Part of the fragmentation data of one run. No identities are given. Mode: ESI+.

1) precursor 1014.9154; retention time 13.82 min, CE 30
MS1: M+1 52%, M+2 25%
83.959 <4%>, 105.070 <6%>, 122.967 <4%>, 209.899 <4%>, 245.922 <5%>, 270.746 <5%>,
355.299 <10%>, 384.325 <100%>, 384.919 <5%>, 401.352 <38%>, 496.578 <5%>, 702.576 <8%>

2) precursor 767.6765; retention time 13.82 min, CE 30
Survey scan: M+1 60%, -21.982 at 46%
62.068 <2%>, 69.018 <2%>, 83.061 <100%>, 211.155 <7%>, 211.167 <15%>, 239.274 <2%>,
271.053 <2%>, 324.931 <3%>, 384.327 <4%>, 386.341 <7%>, 401.350 <3%>, 412.498 <2%>,
421.751 <2%>, 479.404 <3%>, 629.697 <3%>

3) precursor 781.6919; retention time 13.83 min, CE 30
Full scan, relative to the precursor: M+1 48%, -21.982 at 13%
76.093 <2%>, 76.889 <2%>, 83.061 <4%>, 93.930 <2%>, 97.076 <100%>, 104.107 <2%>,
149.011 <2%>, 151.940 <3%>, 184.073 <8%>, 276.992 <2%>, 282.697 <2%>, 670.232 <2%>,
699.281 <4%>

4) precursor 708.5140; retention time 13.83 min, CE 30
52.072 <11%>, 60.972 <11%>, 61.962 <11%>, 152.039 <11%>, 211.048 <62%>, 211.061 <68%>,
274.751 <12%>, 439.203 <13%>, 469.962 <15%>, 495.265 <100%>, 535.334 <13%>, 551.328 <56%>

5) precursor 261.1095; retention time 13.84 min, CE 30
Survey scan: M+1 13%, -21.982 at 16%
57.053 <4%>, 73.011 <4%>, 155.070 <5%>, 173.081 <8%>, 190.127 <4%>, 242.806 <4%>,
261.109 <100%>

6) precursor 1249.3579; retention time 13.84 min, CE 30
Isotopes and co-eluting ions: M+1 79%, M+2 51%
108.074 <83%>, 116.937 <74%>, 161.849 <74%>, 161.857 <84%>, 242.120 <80%>, 262.913 <76%>,
291.990 <76%>, 571.016 <82%>, 608.552 <100%>, 696.160 <93%>, 719.736 <95%>

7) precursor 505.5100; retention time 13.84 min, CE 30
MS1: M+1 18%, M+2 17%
69.045 <55%>, 101.023 <8%>, 505.508 <100%>

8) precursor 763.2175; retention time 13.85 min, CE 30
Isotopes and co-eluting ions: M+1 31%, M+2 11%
61.068 <35%>, 73.047 <100%>, 91.058 <94%>, 97.076 <89%>, 167.055 <63%>, 184.073 <69%>,
239.093 <36%>, 293.983 <36%>, 299.061 <51%>, 300.062 <39%>, 301.059 <63%>, 302.059 <50%>,
361.025 <41%>, 362.028 <36%>, 420.114 <37%>, 457.876 <39%>, 496.841 <37%>, 585.160 <39%>

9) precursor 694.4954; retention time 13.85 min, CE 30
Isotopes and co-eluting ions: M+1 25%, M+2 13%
66.075 <21%>, 67.005 <22%>, 105.051 <21%>, 236.170 <25%>, 458.860 <23%>, 462.123 <23%>,
495.265 <100%>, 551.328 <68%>

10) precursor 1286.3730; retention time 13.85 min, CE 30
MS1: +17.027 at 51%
117.995 <38%>, 181.894 <41%>, 401.309 <45%>, 556.260 <41%>, 600.924 <40%>, 708.028 <44%>,
708.306 <100%>, 708.369 <47%>, 853.659 <48%>, 1105.197 <46%>

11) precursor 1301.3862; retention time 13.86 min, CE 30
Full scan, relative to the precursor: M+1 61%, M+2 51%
97.076 <100%>, 343.951 <3%>, 367.172 <4%>, 403.495 <4%>, 581.677 <4%>, 587.708 <3%>,
590.153 <4%>, 708.316 <4%>, 708.401 <5%>, 728.741 <4%>

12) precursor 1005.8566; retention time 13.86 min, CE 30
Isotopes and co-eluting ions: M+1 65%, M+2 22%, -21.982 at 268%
156.927 <2%>, 218.089 <1%>, 251.241 <1%>, 331.230 <2%>, 352.789 <1%>, 401.053 <1%>,
636.525 <2%>, 668.027 <2%>, 699.510 <2%>, 705.589 <75%>, 743.215 <2%>, 808.831 <2%>,
845.892 <2%>, 1005.855 <100%>

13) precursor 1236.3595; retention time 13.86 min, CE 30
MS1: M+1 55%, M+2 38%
109.143 <47%>, 113.054 <37%>, 299.061 <45%>, 355.068 <91%>, 359.029 <54%>, 706.945 <100%>,
900.109 <49%>, 1081.593 <41%>, 1159.442 <43%>

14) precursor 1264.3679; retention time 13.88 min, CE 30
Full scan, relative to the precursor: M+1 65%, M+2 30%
91.057 <29%>, 149.045 <30%>, 167.055 <67%>, 223.063 <18%>, 225.042 <42%>, 226.162 <18%>,
239.094 <21%>, 285.008 <100%>, 299.061 <52%>, 344.976 <32%>, 355.069 <99%>, 359.028 <57%>,
369.000 <18%>, 407.252 <23%>, 699.063 <35%>, 752.183 <18%>, 1029.141 <18%>, 1136.234 <19%>

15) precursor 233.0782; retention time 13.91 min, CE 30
61.963 <11%>, 71.886 <10%>, 102.954 <11%>, 160.806 <9%>, 186.062 <12%>, 211.009 <100%>,
211.022 <29%>, 233.078 <55%>

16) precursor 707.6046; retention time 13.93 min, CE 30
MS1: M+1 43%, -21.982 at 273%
69.045 <2%>, 125.984 <1%>, 210.807 <1%>, 220.747 <1%>, 238.130 <2%>, 317.220 <2%>,
378.132 <2%>, 480.861 <2%>, 513.137 <2%>, 547.032 <2%>, 659.762 <2%>, 699.575 <3%>,
707.604 <100%>

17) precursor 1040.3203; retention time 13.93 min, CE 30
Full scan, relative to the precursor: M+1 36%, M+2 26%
73.047 <41%>, 91.058 <35%>, 167.055 <38%>, 179.168 <18%>, 182.962 <18%>, 225.042 <100%>,
239.095 <18%>, 285.009 <28%>, 299.061 <84%>, 300.063 <22%>, 355.069 <52%>, 356.069 <20%>,
359.028 <64%>, 442.069 <18%>, 549.749 <20%>, 712.280 <18%>, 780.805 <18%>, 901.467 <19%>

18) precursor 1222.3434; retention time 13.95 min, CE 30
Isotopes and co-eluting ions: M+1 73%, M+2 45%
91.058 <20%>, 149.045 <31%>, 167.055 <26%>, 223.063 <15%>, 225.042 <22%>, 239.094 <16%>,
285.009 <92%>, 286.009 <26%>, 287.005 <17%>, 299.061 <70%>, 300.061 <20%>, 341.017 <23%>,
355.069 <100%>, 356.069 <39%>, 357.066 <29%>, 359.027 <92%>, 360.028 <32%>, 361.025 <26%>

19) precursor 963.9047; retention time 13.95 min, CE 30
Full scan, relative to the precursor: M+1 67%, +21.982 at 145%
84.897 <1%>, 100.112 <38%>, 211.148 <3%>, 211.160 <14%>, 312.368 <2%>, 315.739 <1%>,
364.357 <26%>, 381.383 <100%>, 455.870 <2%>, 555.083 <2%>, 645.627 <36%>, 659.121 <2%>,
689.257 <1%>, 839.123 <2%>

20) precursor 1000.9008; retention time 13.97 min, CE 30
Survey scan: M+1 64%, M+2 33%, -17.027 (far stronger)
80.983 <13%>, 137.182 <13%>, 150.172 <12%>, 166.890 <12%>, 222.771 <12%>, 346.299 <14%>,
355.298 <17%>, 384.325 <100%>, 401.352 <45%>, 425.312 <14%>, 522.339 <14%>, 569.851 <15%>,
701.927 <21%>

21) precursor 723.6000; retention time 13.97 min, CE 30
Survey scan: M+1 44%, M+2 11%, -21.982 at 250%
59.061 <2%>, 60.081 <1%>, 61.965 <1%>, 97.961 <1%>, 210.900 <5%>, 210.913 <4%>,
219.169 <1%>, 325.877 <1%>, 495.265 <2%>, 554.813 <1%>, 599.998 <1%>, 723.599 <100%>

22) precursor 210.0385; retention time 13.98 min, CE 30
107.143 <15%>, 153.910 <16%>, 168.065 <15%>, 168.076 <100%>

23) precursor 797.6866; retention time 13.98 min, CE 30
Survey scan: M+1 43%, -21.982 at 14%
82.099 <2%>, 97.076 <100%>, 111.092 <3%>, 113.107 <3%>, 137.152 <2%>, 184.073 <27%>,
185.076 <2%>, 244.807 <2%>, 252.030 <2%>, 275.249 <2%>, 384.325 <2%>, 698.925 <2%>,
698.984 <3%>

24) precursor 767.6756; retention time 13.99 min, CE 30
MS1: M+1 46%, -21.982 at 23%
83.061 <100%>, 112.040 <2%>, 120.074 <3%>, 127.058 <3%>, 207.177 <3%>, 219.273 <3%>,
384.325 <4%>, 386.340 <7%>, 509.606 <4%>, 517.512 <3%>, 622.325 <3%>, 682.678 <3%>

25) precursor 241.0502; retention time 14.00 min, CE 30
109.967 <13%>, 117.022 <13%>, 123.117 <21%>, 149.996 <15%>, 162.992 <23%>, 177.008 <93%>,
210.800 <14%>, 241.050 <100%>

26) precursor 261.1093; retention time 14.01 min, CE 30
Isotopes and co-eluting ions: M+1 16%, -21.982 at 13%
155.070 <5%>, 173.081 <6%>, 249.896 <4%>, 261.109 <100%>

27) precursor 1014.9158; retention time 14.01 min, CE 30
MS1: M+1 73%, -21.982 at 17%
131.086 <8%>, 211.041 <14%>, 211.051 <86%>, 211.067 <12%>, 355.300 <15%>, 384.325 <100%>,
401.352 <38%>, 445.017 <8%>, 550.670 <9%>, 581.299 <7%>, 635.550 <9%>, 927.380 <9%>,
946.957 <8%>

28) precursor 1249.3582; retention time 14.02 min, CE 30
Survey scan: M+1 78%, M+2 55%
156.077 <52%>, 181.063 <45%>, 208.857 <48%>, 304.329 <50%>, 356.071 <52%>, 359.028 <55%>,
415.933 <44%>, 428.662 <56%>, 460.403 <56%>, 690.516 <59%>, 699.405 <100%>, 718.225 <54%>,
972.658 <49%>, 1041.266 <60%>, 1045.424 <53%>, 1210.408 <54%>

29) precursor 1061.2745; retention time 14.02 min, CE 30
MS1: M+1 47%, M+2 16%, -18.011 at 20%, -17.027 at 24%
91.058 <100%>, 97.076 <47%>, 285.009 <60%>, 286.008 <45%>, 287.007 <87%>, 299.062 <59%>,
300.062 <34%>, 301.059 <39%>, 355.070 <68%>, 356.070 <75%>, 357.068 <51%>, 358.068 <33%>,
359.028 <50%>, 360.028 <43%>, 361.025 <83%>, 362.026 <34%>, 379.122 <28%>, 698.954 <36%>

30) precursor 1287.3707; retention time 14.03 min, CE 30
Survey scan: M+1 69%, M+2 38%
151.874 <29%>, 187.052 <29%>, 243.040 <35%>, 266.955 <37%>, 318.914 <31%>, 349.411 <30%>,
369.031 <29%>, 388.232 <38%>, 411.507 <30%>, 708.773 <100%>, 762.961 <32%>, 1113.269 <33%>

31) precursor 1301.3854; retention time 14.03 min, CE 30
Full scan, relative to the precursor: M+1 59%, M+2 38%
97.076 <100%>, 98.080 <5%>, 130.907 <1%>, 391.196 <1%>, 450.845 <2%>, 699.866 <2%>,
977.286 <2%>

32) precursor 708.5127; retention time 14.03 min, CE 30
80.898 <12%>, 133.085 <18%>, 370.987 <12%>, 414.434 <12%>, 481.127 <14%>, 495.266 <100%>,
522.068 <13%>, 548.889 <14%>, 551.327 <48%>, 615.941 <13%>, 700.407 <26%>

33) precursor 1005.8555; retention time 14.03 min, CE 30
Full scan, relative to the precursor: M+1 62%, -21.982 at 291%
87.079 <2%>, 114.907 <2%>, 159.110 <2%>, 161.906 <2%>, 163.855 <2%>, 277.115 <2%>,
395.317 <2%>, 705.588 <77%>, 705.659 <3%>, 707.041 <2%>, 707.101 <4%>, 764.244 <2%>,
974.386 <2%>, 1005.854 <100%>

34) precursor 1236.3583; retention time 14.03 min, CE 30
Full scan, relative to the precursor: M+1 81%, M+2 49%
86.887 <18%>, 91.058 <24%>, 95.999 <17%>, 149.045 <25%>, 167.055 <26%>, 239.095 <23%>,
285.009 <61%>, 286.009 <23%>, 299.061 <64%>, 300.062 <26%>, 355.069 <100%>, 359.028 <72%>,
360.027 <27%>, 450.417 <17%>, 556.898 <19%>, 707.103 <16%>, 707.163 <32%>, 805.173 <16%>

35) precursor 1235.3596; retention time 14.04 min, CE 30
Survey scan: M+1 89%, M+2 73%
91.058 <32%>, 167.055 <31%>, 270.737 <21%>, 285.009 <100%>, 286.009 <29%>, 299.061 <72%>,
355.068 <74%>, 356.070 <31%>, 359.027 <84%>, 360.028 <36%>, 406.000 <20%>, 459.183 <20%>,
490.396 <20%>, 599.079 <23%>, 699.005 <20%>, 699.666 <26%>, 720.006 <20%>, 1131.166 <20%>

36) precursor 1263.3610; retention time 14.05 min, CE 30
91.058 <24%>, 149.045 <21%>, 167.055 <27%>, 225.042 <15%>, 239.095 <26%>, 285.009 <71%>,
286.009 <16%>, 299.061 <27%>, 300.061 <12%>, 344.975 <39%>, 345.975 <18%>, 355.069 <28%>,
356.069 <13%>, 359.028 <100%>, 360.028 <36%>, 415.035 <13%>, 416.035 <11%>, 418.994 <28%>

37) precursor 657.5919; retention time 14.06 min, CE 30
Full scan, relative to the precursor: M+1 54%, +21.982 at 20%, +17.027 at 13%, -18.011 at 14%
59.896 <4%>, 61.987 <5%>, 66.964 <6%>, 70.962 <4%>, 92.027 <5%>, 96.966 <5%>,
105.070 <29%>, 112.999 <5%>, 116.972 <5%>, 131.085 <11%>, 144.941 <6%>, 215.935 <5%>,
237.823 <5%>, 355.298 <9%>, 358.309 <100%>, 372.777 <5%>, 384.325 <42%>, 463.327 <5%>

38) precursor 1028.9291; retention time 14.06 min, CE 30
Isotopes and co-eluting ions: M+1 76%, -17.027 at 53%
95.086 <3%>, 105.070 <5%>, 117.070 <4%>, 122.097 <4%>, 131.085 <5%>, 305.862 <3%>,
337.290 <3%>, 355.300 <12%>, 367.297 <5%>, 384.325 <100%>, 385.329 <19%>, 401.352 <36%>,
402.355 <10%>, 464.113 <3%>, 511.594 <3%>, 640.569 <3%>, 665.597 <3%>, 896.639 <3%>

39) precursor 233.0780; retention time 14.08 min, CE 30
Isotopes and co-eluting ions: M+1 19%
92.041 <16%>, 161.960 <20%>, 181.832 <23%>, 233.078 <100%>

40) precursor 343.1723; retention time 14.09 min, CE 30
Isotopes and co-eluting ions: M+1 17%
65.067 <12%>, 77.876 <11%>, 78.011 <12%>, 96.055 <12%>, 105.034 <45%>, 163.075 <100%>,
164.991 <12%>, 211.094 <27%>, 223.058 <14%>, 226.996 <10%>, 241.068 <45%>, 283.115 <34%>,
301.125 <48%>, 343.170 <58%>

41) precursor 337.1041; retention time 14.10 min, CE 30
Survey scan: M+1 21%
54.031 <6%>, 61.996 <8%>, 80.931 <6%>, 104.999 <8%>, 110.955 <7%>, 129.065 <7%>,
337.104 <100%>

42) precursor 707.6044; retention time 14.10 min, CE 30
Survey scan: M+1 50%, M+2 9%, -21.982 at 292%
59.090 <1%>, 161.919 <2%>, 515.658 <2%>, 689.580 <2%>, 699.455 <2%>, 707.604 <100%>

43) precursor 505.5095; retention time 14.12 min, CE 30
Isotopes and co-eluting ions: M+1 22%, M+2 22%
60.028 <5%>, 69.045 <45%>, 73.047 <5%>, 104.029 <5%>, 132.899 <5%>, 144.913 <5%>,
259.251 <5%>, 272.871 <5%>, 373.813 <5%>, 437.741 <6%>, 505.508 <100%>

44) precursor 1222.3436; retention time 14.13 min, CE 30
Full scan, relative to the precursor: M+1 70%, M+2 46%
91.058 <27%>, 149.045 <26%>, 167.055 <31%>, 223.063 <15%>, 225.042 <23%>, 239.094 <17%>,
285.009 <93%>, 286.009 <25%>, 287.006 <17%>, 299.061 <76%>, 300.061 <21%>, 341.017 <17%>,
355.069 <100%>, 356.070 <39%>, 357.067 <30%>, 359.028 <99%>, 360.028 <36%>, 361.025 <29%>

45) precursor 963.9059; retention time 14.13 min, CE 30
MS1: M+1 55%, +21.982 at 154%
100.112 <41%>, 119.996 <2%>, 211.162 <17%>, 222.941 <2%>, 279.112 <2%>, 323.672 <2%>,
341.305 <2%>, 364.357 <28%>, 381.383 <100%>, 442.407 <2%>, 473.092 <2%>, 640.855 <2%>,
645.628 <33%>

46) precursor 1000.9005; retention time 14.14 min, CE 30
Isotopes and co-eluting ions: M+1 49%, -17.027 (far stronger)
70.998 <9%>, 89.007 <9%>, 118.082 <10%>, 131.085 <11%>, 150.190 <9%>, 244.168 <10%>,
257.766 <11%>, 285.248 <11%>, 355.299 <16%>, 384.325 <100%>, 401.351 <36%>, 419.357 <12%>,
503.364 <10%>, 702.492 <12%>

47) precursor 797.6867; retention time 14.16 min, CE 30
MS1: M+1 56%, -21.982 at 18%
86.097 <3%>, 97.076 <100%>, 113.107 <3%>, 125.000 <2%>, 184.073 <71%>, 185.077 <8%>,
202.074 <1%>, 212.027 <11%>, 282.729 <2%>, 311.275 <2%>, 338.129 <2%>, 378.226 <2%>,
412.837 <2%>, 448.176 <2%>, 532.528 <2%>

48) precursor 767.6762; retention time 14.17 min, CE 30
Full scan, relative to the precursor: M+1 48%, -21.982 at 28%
83.061 <100%>, 161.808 <2%>, 184.073 <6%>, 384.326 <3%>, 386.341 <4%>, 439.304 <3%>,
498.070 <3%>, 645.637 <3%>, 693.364 <2%>

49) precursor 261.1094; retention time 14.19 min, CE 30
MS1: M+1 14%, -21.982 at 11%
61.986 <6%>, 155.070 <5%>, 173.081 <7%>, 195.794 <3%>, 196.109 <3%>, 261.109 <100%>

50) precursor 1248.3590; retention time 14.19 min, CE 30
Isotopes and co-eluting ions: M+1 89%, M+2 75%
184.213 <88%>, 209.123 <84%>, 210.828 <81%>, 234.196 <85%>, 297.192 <91%>, 478.137 <91%>,
483.344 <100%>, 555.510 <94%>, 611.720 <97%>, 855.139 <100%>, 896.176 <97%>, 987.621 <94%>

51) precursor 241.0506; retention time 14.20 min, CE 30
87.078 <13%>, 106.116 <15%>, 142.846 <14%>, 154.915 <16%>, 162.992 <25%>, 177.008 <87%>,
187.054 <14%>, 241.050 <100%>

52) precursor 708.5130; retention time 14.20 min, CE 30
69.024 <9%>, 73.976 <9%>, 93.953 <9%>, 100.856 <8%>, 211.007 <100%>, 319.240 <10%>,
331.890 <8%>, 363.365 <10%>, 495.265 <52%>, 544.232 <10%>, 551.328 <24%>, 607.391 <16%>,
614.170 <9%>, 653.788 <9%>, 703.405 <10%>

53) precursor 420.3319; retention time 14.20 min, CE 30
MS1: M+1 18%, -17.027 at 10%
57.070 <16%>, 104.961 <8%>, 171.138 <100%>, 190.044 <7%>, 211.029 <23%>, 211.045 <54%>,
211.057 <9%>, 211.080 <9%>, 304.172 <8%>, 386.682 <7%>, 400.200 <8%>

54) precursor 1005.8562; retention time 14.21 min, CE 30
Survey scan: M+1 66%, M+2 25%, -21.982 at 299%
103.862 <2%>, 143.067 <2%>, 161.860 <2%>, 166.088 <2%>, 262.127 <2%>, 289.268 <2%>,
354.782 <2%>, 422.426 <2%>, 540.745 <2%>, 705.589 <69%>, 707.615 <2%>, 845.805 <2%>,
847.656 <2%>, 1005.854 <100%>

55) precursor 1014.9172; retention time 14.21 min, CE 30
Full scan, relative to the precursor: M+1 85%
130.163 <5%>, 131.085 <7%>, 186.036 <6%>, 208.810 <5%>, 322.847 <5%>, 355.298 <8%>,
380.352 <5%>, 381.077 <6%>, 384.325 <100%>, 385.330 <8%>, 401.352 <37%>, 474.784 <6%>,
533.157 <6%>, 592.844 <6%>, 698.925 <11%>, 707.747 <6%>, 764.378 <6%>, 821.144 <6%>

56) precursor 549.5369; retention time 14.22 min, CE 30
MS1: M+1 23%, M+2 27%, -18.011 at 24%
61.921 <7%>, 62.000 <10%>, 69.045 <100%>, 75.027 <15%>, 80.024 <7%>, 82.866 <8%>,
93.037 <16%>, 97.127 <8%>, 133.947 <8%>, 137.054 <9%>, 143.064 <11%>, 194.034 <7%>,
323.091 <8%>, 460.663 <10%>, 541.253 <9%>, 549.532 <54%>

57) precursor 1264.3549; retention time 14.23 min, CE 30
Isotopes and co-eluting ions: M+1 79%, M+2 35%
91.058 <56%>, 149.045 <38%>, 167.055 <49%>, 225.041 <20%>, 239.095 <35%>, 285.009 <66%>,
286.010 <18%>, 299.061 <46%>, 344.976 <83%>, 345.976 <25%>, 346.974 <24%>, 355.069 <37%>,
359.028 <100%>, 360.028 <28%>, 361.026 <36%>, 400.984 <21%>, 415.036 <33%>, 418.994 <54%>

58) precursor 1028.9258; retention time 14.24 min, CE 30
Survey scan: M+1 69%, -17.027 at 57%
105.070 <3%>, 117.070 <4%>, 131.085 <5%>, 145.101 <3%>, 149.140 <3%>, 187.147 <3%>,
286.216 <3%>, 355.299 <12%>, 367.299 <6%>, 384.325 <100%>, 385.329 <18%>, 401.352 <38%>,
402.355 <8%>, 439.067 <3%>, 603.677 <2%>, 665.592 <3%>, 698.884 <4%>, 782.940 <2%>

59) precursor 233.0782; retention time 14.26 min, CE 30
59.981 <8%>, 77.015 <8%>, 94.964 <8%>, 134.091 <10%>, 210.115 <100%>, 210.128 <37%>,
210.135 <27%>, 221.857 <8%>, 233.078 <51%>

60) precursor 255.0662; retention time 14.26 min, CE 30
51.029 <10%>, 117.146 <9%>, 118.008 <8%>, 123.964 <19%>, 128.864 <10%>, 177.008 <73%>,
187.902 <38%>, 191.024 <27%>, 214.272 <12%>, 255.066 <100%>

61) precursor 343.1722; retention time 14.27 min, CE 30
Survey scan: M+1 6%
72.028 <12%>, 73.877 <9%>, 96.055 <10%>, 105.034 <50%>, 163.075 <100%>, 175.930 <9%>,
211.094 <11%>, 241.068 <20%>, 283.114 <39%>, 289.143 <10%>, 301.126 <31%>, 325.817 <10%>,
343.172 <53%>

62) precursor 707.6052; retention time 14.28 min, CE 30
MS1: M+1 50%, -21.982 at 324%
72.892 <1%>, 85.968 <1%>, 101.102 <1%>, 209.214 <1%>, 328.010 <2%>, 345.653 <2%>,
417.739 <2%>, 479.760 <1%>, 486.415 <2%>, 707.604 <100%>

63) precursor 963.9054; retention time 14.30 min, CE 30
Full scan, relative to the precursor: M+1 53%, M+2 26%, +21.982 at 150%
76.874 <1%>, 81.996 <2%>, 100.112 <44%>, 117.139 <3%>, 145.102 <1%>, 146.136 <1%>,
211.147 <2%>, 211.157 <15%>, 241.753 <1%>, 364.356 <30%>, 381.383 <100%>, 381.412 <2%>,
512.174 <2%>, 645.628 <35%>, 723.953 <1%>

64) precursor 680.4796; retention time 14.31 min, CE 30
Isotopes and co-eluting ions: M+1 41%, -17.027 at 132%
51.055 <15%>, 100.112 <38%>, 193.844 <13%>, 196.904 <18%>, 219.152 <16%>, 244.118 <16%>,
381.384 <17%>, 397.374 <14%>, 398.380 <25%>, 495.264 <100%>, 551.326 <51%>, 591.295 <16%>

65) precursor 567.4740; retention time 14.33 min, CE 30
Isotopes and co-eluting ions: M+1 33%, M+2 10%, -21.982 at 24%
58.062 <9%>, 69.045 <36%>, 189.933 <8%>, 210.151 <16%>, 210.162 <23%>, 210.177 <100%>,
210.189 <15%>, 210.201 <11%>, 549.477 <9%>, 562.477 <9%>, 567.481 <86%>

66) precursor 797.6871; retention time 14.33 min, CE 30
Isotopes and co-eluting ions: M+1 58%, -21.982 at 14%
61.063 <1%>, 61.998 <1%>, 86.097 <5%>, 94.045 <1%>, 96.081 <2%>, 97.076 <100%>,
106.938 <1%>, 113.107 <2%>, 125.000 <1%>, 184.073 <59%>, 185.077 <6%>, 191.069 <1%>,
281.922 <1%>, 394.460 <1%>, 465.511 <1%>, 603.750 <1%>, 669.061 <2%>, 730.977 <1%>

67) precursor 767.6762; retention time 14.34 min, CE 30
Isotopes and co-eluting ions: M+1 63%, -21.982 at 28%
58.898 <2%>, 72.087 <2%>, 83.061 <100%>, 133.005 <2%>, 184.073 <11%>, 211.152 <4%>,
211.159 <21%>, 211.171 <4%>, 215.876 <2%>, 257.827 <3%>, 282.223 <2%>, 323.975 <2%>,
384.325 <6%>, 386.340 <6%>, 537.177 <2%>, 640.691 <2%>, 642.592 <2%>, 663.637 <2%>

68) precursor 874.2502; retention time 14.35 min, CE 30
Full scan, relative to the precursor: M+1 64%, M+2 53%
73.047 <79%>, 91.058 <100%>, 114.073 <12%>, 149.045 <24%>, 167.055 <44%>, 181.777 <12%>,
221.085 <16%>, 225.042 <19%>, 239.094 <23%>, 281.050 <16%>, 285.009 <33%>, 299.062 <41%>,
355.069 <38%>, 359.027 <31%>, 418.993 <15%>, 422.729 <12%>, 559.112 <12%>, 559.920 <12%>

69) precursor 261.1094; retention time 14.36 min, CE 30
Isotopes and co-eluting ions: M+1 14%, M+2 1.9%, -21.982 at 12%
70.915 <4%>, 77.875 <4%>, 173.080 <7%>, 192.940 <5%>, 246.110 <5%>, 261.109 <100%>

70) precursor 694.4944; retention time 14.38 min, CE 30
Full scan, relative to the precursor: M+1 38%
62.000 <29%>, 63.891 <32%>, 120.054 <23%>, 223.873 <28%>, 229.101 <25%>, 293.737 <26%>,
293.883 <29%>, 355.302 <32%>, 387.702 <30%>, 481.990 <31%>, 495.264 <100%>, 551.327 <47%>

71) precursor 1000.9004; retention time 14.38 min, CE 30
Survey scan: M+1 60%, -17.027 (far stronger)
91.019 <8%>, 137.849 <8%>, 166.082 <9%>, 194.890 <9%>, 205.026 <9%>, 384.325 <100%>,
401.352 <27%>, 603.788 <9%>

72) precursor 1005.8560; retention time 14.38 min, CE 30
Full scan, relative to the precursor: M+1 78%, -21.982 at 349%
131.108 <2%>, 228.173 <2%>, 297.933 <2%>, 301.709 <2%>, 538.728 <2%>, 705.533 <1%>,
705.589 <89%>, 1005.854 <100%>

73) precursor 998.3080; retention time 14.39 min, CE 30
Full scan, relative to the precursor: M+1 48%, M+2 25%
73.047 <100%>, 91.058 <91%>, 149.045 <18%>, 167.055 <33%>, 223.063 <21%>, 225.043 <21%>,
285.009 <82%>, 287.006 <22%>, 299.061 <47%>, 355.069 <93%>, 356.071 <28%>, 357.067 <31%>,
359.028 <76%>, 360.029 <20%>, 361.024 <29%>, 581.467 <16%>, 703.914 <28%>, 753.832 <17%>

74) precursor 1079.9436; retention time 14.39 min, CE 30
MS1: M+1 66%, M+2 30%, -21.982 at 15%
90.997 <1%>, 97.076 <100%>, 132.171 <1%>, 198.042 <2%>, 211.953 <4%>, 211.966 <10%>,
300.744 <2%>, 384.326 <4%>, 401.353 <2%>, 593.989 <2%>, 760.064 <2%>, 851.227 <2%>

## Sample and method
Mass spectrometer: Thermo Q Exactive HF-X Orbitrap
Method: reversed phase C30, polarity switching
Run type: pooled QC
This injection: sec fraction: QC Pool; material: Blood (plasma); sample source: Plasma VLDL Fraction
Project: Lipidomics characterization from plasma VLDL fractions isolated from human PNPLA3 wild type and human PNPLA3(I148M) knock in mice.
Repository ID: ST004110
